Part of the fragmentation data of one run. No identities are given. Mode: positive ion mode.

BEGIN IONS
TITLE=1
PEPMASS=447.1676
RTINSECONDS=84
267.1627 999
447.1689 595
327.1847 304
327.2190 114
387.2403 74
387.2132 53
285.1754 39
END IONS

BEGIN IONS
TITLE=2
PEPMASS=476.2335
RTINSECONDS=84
431.1724 999
476.2339 765
74.0972 257
435.1178 213
459.2789 107
419.0789 73
88.1140 33
133.0632 33
END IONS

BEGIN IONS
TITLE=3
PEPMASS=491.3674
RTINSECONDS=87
88.1134 999
89.1163 278
431.1752 238
375.1146 61
473.3594 35
335.1728 33
END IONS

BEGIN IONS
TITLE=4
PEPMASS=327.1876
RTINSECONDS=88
267.1619 999
327.1854 301
98.9844 280
250.9994 188
174.9908 170
309.2729 99
119.0844 89
215.0258 77
233.0334 62
251.0475 49
153.0681 43
152.0633 41
285.1810 35
295.2014 31
END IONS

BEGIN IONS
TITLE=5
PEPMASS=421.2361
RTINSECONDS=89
404.2359 999
330.1628 559
185.0805 413
129.0181 385
186.0837 340
362.2248 310
260.1571 266
139.0021 234
157.0130 221
329.1586 186
274.1002 178
259.1535 153
217.0343 146
130.0215 141
END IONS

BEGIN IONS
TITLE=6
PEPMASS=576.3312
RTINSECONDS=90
518.3213 999
576.3242 868
459.2446 397
435.1663 189
477.2150 159
88.1119 157
496.4201 140
479.4016 96
229.0023 67
516.2299 54
516.1813 44
313.2706 43
104.1053 41
173.0781 38
END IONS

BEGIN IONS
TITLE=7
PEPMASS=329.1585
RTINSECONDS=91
98.9848 999
129.0178 535
174.9930 373
185.0811 363
139.0025 356
252.9939 354
157.0143 339
217.0358 288
176.9868 255
259.1533 205
329.1598 202
273.1002 148
183.0688 145
250.9976 139
END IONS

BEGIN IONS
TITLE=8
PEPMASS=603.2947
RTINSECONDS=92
603.3011 999
518.3205 895
459.2453 325
418.2606 98
417.2585 61
415.2545 46
545.2332 45
504.2437 39
133.0867 31
313.2746 28
416.2589 27
END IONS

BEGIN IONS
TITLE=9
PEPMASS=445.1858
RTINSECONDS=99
445.1869 999
389.1259 259
223.0504 87
333.0656 76
335.1762 42
279.1180 41
271.2052 38
297.1292 25
215.1407 24
205.0435 21
147.1148 20
241.0629 20
257.0354 17
243.1744 15
END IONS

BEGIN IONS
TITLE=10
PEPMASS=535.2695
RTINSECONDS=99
535.2742 999
59.0631 148
476.2339 25
435.1762 19
476.2152 15
475.2353 12
475.3003 9
533.5761 7
363.1678 7
104.1048 6
255.1535 6
END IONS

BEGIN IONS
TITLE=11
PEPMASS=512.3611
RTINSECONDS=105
327.2003 999
512.3574 734
495.3884 731
184.0723 387
133.0851 281
185.0749 185
89.0602 166
177.1104 159
186.0768 141
477.3894 61
494.3487 58
221.1380 53
257.2478 42
239.1477 40
END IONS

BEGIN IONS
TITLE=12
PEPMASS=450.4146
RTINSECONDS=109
450.4092 999
88.1136 780
433.1526 319
377.1033 42
244.9954 34
433.2130 26
239.1423 24
363.2770 23
END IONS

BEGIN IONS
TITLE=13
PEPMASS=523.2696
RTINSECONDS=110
523.2685 999
184.0728 948
505.3477 462
185.0775 231
59.0620 197
104.1079 181
105.1105 54
124.9997 54
505.4279 38
340.2898 35
359.1839 34
258.1101 33
259.1122 31
END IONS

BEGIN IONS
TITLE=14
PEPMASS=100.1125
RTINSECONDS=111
55.0573 999
100.1138 939
83.0874 793
53.0412 46
END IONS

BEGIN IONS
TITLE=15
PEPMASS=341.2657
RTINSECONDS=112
341.2658 999
281.1792 22
END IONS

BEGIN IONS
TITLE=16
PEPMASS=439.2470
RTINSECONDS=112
439.2478 999
319.1936 935
379.2164 143
135.0797 89
263.1266 80
207.1001 74
133.0636 48
159.1171 44
305.1762 42
161.1318 41
379.2469 36
199.1118 34
END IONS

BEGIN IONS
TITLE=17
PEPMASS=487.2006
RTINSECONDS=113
487.1982 999
219.0542 115
353.1300 73
429.2343 9
470.3937 8
88.1121 7
352.0185 6
END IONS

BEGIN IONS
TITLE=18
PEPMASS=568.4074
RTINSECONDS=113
510.3541 999
568.4067 168
184.0722 114
492.3438 67
END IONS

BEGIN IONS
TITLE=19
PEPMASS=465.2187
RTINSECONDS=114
235.1483 999
331.1430 481
220.1242 340
259.0117 338
237.1628 261
465.2131 255
213.0524 216
409.1108 112
313.1345 102
197.0715 98
281.1079 96
223.1476 94
225.0680 91
195.0417 90
END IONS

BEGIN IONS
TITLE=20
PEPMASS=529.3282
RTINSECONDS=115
529.3253 999
473.1210 460
329.2063 127
492.3446 113
104.1060 74
512.4202 67
330.2054 59
328.2014 58
499.7863 56
327.2901 39
488.2091 37
445.1917 36
490.7820 29
192.9559 26
END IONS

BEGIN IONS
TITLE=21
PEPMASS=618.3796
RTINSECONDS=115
618.3751 999
533.3418 210
88.1132 171
474.2692 87
559.1755 26
531.2872 24
119.0866 22
532.3264 21
531.2682 20
510.3542 14
104.1090 11
601.4662 10
473.2654 9
418.2590 8
END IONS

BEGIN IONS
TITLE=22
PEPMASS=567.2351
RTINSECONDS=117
567.2385 999
526.2379 130
59.0633 116
466.1826 56
509.3743 40
516.3832 28
549.3987 19
548.3109 19
514.4271 19
532.3315 14
508.2562 14
507.2701 14
279.1221 14
465.1783 13
END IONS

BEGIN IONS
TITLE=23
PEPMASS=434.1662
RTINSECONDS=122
378.0946 999
336.1793 525
322.0311 375
280.1179 292
377.0907 266
272.2082 246
321.0293 234
216.1449 209
224.0563 199
244.9968 176
223.0511 143
148.1191 75
147.1178 72
147.0194 69
END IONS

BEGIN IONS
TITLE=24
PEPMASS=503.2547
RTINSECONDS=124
503.2545 999
447.1917 497
313.1200 388
369.1880 67
171.1185 63
83.0493 60
283.1142 57
257.0580 56
227.0473 53
175.0146 49
501.6998 41
88.1146 31
231.0814 24
133.0658 20
END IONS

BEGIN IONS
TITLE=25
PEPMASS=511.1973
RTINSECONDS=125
511.1979 999
455.1355 519
184.0731 53
493.3412 32
185.0749 18
END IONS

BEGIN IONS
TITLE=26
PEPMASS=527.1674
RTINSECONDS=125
527.1702 999
510.1873 824
327.2013 213
328.2038 194
454.1280 188
510.4054 165
471.1096 113
133.0860 80
223.0528 48
224.0532 44
457.1534 44
89.0607 41
177.1106 41
453.1212 29
END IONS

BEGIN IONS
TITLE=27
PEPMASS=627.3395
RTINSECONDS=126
627.3356 999
97.0760 322
139.1244 86
507.1346 25
610.4772 21
610.2462 21
567.2815 20
532.2943 13
END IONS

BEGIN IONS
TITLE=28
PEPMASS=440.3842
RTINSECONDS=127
440.3854 999
423.3559 446
241.1537 361
240.1524 344
239.1484 213
133.0856 89
89.0615 68
279.2204 51
380.1688 47
134.0902 44
135.0889 33
336.1935 19
177.1170 19
179.1146 18
END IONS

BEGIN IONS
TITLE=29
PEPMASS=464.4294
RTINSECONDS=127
464.4300 999
88.1140 647
171.1393 302
292.2999 78
446.2949 50
429.3415 44
310.3078 37
363.1971 33
447.3316 27
343.0119 26
446.3178 25
390.2748 23
447.3554 20
END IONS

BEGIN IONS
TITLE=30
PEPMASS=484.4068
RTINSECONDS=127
484.4090 999
467.3868 276
285.1814 227
284.1801 169
283.1815 100
133.0846 75
134.0915 54
295.1888 44
354.9785 32
89.0587 28
283.1620 21
283.0557 19
467.2629 18
467.2842 18
END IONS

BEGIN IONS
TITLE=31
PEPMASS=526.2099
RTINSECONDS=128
509.1859 999
453.1249 159
327.2014 111
526.2136 81
223.0527 60
509.4082 55
397.0578 33
184.0740 32
END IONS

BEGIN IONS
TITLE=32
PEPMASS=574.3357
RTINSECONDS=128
574.3412 999
557.2969 253
487.2427 138
533.1739 124
88.1126 116
119.0848 62
421.2074 62
318.1881 48
423.2326 39
403.2021 39
423.2145 38
454.1826 32
514.2863 28
514.3275 25
END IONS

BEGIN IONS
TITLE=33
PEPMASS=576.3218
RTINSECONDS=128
576.3245 999
531.2747 456
88.1134 274
119.0860 185
397.2008 81
263.1279 74
133.0651 41
411.1812 36
307.1192 25
END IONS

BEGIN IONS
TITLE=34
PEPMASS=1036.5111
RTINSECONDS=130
531.2723 999
1036.5015 537
548.2981 444
397.2025 61
119.0848 32
END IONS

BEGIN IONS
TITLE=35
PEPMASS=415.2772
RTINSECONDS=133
295.1944 999
415.2806 202
355.2149 197
355.2509 65
119.0863 46
313.2032 31
END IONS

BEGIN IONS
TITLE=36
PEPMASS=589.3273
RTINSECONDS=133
589.3251 999
59.0635 182
587.4474 11
531.2722 11
311.2566 7
END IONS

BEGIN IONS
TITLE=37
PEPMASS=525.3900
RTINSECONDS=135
184.0729 999
507.3630 536
185.0758 292
104.1077 184
342.3087 60
105.1115 52
125.0006 41
523.6959 36
448.2892 34
86.0978 31
END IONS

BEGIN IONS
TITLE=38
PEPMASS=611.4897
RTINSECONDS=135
551.4319 999
295.1936 863
524.3676 700
576.4683 67
594.4766 64
184.0734 58
506.3580 47
355.2120 32
END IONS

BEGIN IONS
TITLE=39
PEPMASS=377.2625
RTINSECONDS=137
377.2668 999
256.9646 320
295.1932 102
88.1128 61
89.1149 41
321.0215 39
317.1909 35
147.0230 34
195.1235 21
336.2330 20
335.1796 18
317.1713 18
89.0624 17
317.0179 13
END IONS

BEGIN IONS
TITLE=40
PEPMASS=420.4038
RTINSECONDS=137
88.1128 999
420.4025 813
403.3070 271
171.1371 262
403.2344 175
385.3003 109
319.1775 76
385.2836 68
149.0237 57
185.0814 52
325.0401 52
313.0074 51
269.1343 51
300.1818 47
END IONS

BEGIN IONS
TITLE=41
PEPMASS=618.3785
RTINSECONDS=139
618.3767 999
88.1134 279
531.2701 24
END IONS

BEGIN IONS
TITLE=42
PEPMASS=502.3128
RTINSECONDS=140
485.2232 999
429.1634 338
88.1124 172
279.1132 109
223.0519 99
215.1422 41
382.1623 34
442.1448 31
END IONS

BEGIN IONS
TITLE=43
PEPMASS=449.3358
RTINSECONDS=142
59.0630 999
389.2340 410
329.2022 311
431.3574 302
345.2280 260
413.3130 131
348.2085 124
88.1144 112
403.3635 104
84.0820 91
389.2893 87
434.2617 81
434.2749 77
432.1979 77
END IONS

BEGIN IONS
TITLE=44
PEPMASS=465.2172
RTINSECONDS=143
235.1476 999
331.1457 909
220.1227 365
465.2184 287
237.1640 208
223.1481 162
361.2021 127
281.1082 84
313.1328 69
225.0662 68
119.0857 62
405.2096 51
197.0734 45
299.1171 43
END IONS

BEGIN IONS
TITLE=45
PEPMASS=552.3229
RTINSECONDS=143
552.3234 999
88.1128 228
535.2928 53
235.1497 33
511.2000 30
455.1385 27
184.0760 27
331.1509 26
534.3777 15
465.2246 14
432.2003 12
119.0847 11
449.2628 9
517.4379 9
END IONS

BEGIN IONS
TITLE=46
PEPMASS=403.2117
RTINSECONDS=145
403.2104 999
321.2112 228
343.1970 101
88.1138 39
320.1751 36
385.2942 33
343.2127 27
368.3164 21
361.1995 21
89.1175 21
362.2424 18
386.3116 15
185.0786 13
285.1561 12
END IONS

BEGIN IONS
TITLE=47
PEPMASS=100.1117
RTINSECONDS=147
100.1137 999
55.0575 844
83.0865 722
53.0448 43
58.0681 37
END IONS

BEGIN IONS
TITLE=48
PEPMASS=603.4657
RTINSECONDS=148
603.4639 999
321.2103 956
END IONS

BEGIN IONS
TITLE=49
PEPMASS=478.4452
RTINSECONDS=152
478.4442 999
88.1128 881
281.0520 27
END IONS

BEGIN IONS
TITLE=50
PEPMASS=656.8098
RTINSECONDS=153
639.3102 999
637.3026 844
583.2458 403
656.8057 319
581.2432 318
640.3134 198
654.3304 134
582.2463 120
584.2516 63
638.3055 62
527.1827 60
525.1769 57
526.1830 40
END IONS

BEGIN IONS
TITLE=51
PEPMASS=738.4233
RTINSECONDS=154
738.4200 999
102.1288 300
637.3032 105
581.2408 47
100.1132 11
525.1759 10
END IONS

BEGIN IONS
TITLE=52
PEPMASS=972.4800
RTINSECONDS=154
637.3029 999
654.3292 289
972.4774 255
581.2419 139
638.3063 59
END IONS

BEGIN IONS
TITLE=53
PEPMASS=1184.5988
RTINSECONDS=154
531.2727 999
1184.5945 430
548.2992 141
397.1992 57
637.3028 47
END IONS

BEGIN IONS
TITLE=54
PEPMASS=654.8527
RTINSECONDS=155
638.3080 999
637.3039 796
581.2416 423
582.2454 313
525.1799 128
526.1829 83
337.0233 46
393.0866 44
END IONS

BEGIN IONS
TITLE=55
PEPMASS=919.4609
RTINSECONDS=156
637.3039 999
531.2716 806
638.3065 259
654.3305 191
581.2444 171
919.4628 125
548.2967 112
397.2013 49
119.0847 37
582.2531 33
525.1752 31
END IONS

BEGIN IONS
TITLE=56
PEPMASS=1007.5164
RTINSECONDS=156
637.3038 999
724.4066 795
654.3301 240
1007.5254 214
947.5153 119
581.2377 118
369.2963 70
370.3002 58
88.1137 45
638.3083 43
END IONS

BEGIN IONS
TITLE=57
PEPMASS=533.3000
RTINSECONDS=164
119.0853 999
120.0886 592
399.2054 222
133.0644 175
413.1855 174
264.1303 136
398.2028 129
134.0674 108
263.1266 107
121.0917 96
412.1792 93
265.1331 83
308.1198 67
309.1221 56
END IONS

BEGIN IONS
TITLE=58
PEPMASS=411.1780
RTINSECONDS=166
411.1797 999
133.0664 477
88.1130 111
324.2036 82
59.0628 82
243.1025 77
310.1996 72
306.9171 71
329.0108 62
353.3152 57
215.1087 52
394.3337 51
310.1769 48
102.1343 43
END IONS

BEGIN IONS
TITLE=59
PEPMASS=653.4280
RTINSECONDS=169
653.4245 999
219.1732 867
524.2749 186
580.3358 171
636.3969 115
163.1110 66
123.0912 57
636.2958 57
END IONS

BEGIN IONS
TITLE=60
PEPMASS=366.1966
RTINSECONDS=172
279.0939 999
88.1130 482
366.1981 311
201.0449 114
223.1072 66
282.1753 47
331.2520 47
265.1338 43
181.0583 40
349.2978 40
324.1966 39
348.3105 36
338.3491 32
END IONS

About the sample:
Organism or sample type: Homo sapiens
Clinical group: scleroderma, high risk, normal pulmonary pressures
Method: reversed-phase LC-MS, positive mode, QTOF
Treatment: rest
Material: plasma
Title: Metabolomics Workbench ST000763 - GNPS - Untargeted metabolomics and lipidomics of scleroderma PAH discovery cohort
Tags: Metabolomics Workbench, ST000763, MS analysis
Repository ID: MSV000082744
